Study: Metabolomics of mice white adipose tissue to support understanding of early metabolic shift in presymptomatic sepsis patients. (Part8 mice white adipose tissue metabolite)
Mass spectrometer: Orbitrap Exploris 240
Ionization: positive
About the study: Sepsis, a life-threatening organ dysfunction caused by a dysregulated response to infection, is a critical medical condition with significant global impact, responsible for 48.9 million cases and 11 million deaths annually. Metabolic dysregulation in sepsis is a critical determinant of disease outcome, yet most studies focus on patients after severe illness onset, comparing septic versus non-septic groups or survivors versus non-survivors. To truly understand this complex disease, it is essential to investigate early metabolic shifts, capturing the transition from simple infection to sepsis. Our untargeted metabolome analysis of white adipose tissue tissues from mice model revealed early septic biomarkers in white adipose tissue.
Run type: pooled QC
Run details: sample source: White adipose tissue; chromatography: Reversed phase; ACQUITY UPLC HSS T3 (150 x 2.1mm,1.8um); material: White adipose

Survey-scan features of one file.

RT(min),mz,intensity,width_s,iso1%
7.21,139.112,1.4e5,15,-
7.21,175.133,1.3e5,5,-
7.21,255.122,1.0e5,5,-
7.21,121.101,1.0e5,13,-
7.21,263.889,9.5e4,11,-
7.21,205.086,8.6e4,5,-
7.21,388.255,8.1e4,5,-
7.21,300.202,6.9e4,4,-
7.23,756.429,4.1e5,3,-
7.23,756.831,3.9e5,3,-
7.23,756.628,3.5e5,3,-
7.23,233.115,3.4e5,3,-
7.23,315.168,2.8e5,3,-
7.23,665.420,2.7e5,3,-
7.23,145.101,2.5e5,3,-
7.23,825.463,1.7e5,4,-
7.23,757.027,1.5e5,3,-
7.23,207.099,1.5e5,4,-
7.23,197.117,1.1e5,13,-
7.23,158.096,1.0e5,5,-
7.23,180.102,1.0e5,3,-
7.23,133.086,1.0e5,13,-
7.23,120.102,7.2e4,3,-
7.24,101.060,3.3e5,6,-
7.24,235.154,1.8e5,4,-
7.24,888.164,1.6e5,3,106
7.24,236.907,1.6e5,19,-
7.24,181.122,1.3e5,15,-
7.24,215.093,9.0e4,6,-
7.24,83.085,8.6e4,5,-
7.24,279.159,8.6e4,4,-
7.24,239.126,8.3e4,5,-
7.25,127.015,5.6e5,3,-
7.25,121.050,4.4e5,3,-
7.25,131.107,1.5e5,3,-
7.27,613.429,8.2e5,3,-
7.27,189.037,5.9e5,3,-
7.27,793.028,4.2e5,4,-
7.27,886.089,3.8e5,3,-
7.27,837.138,2.8e5,4,-
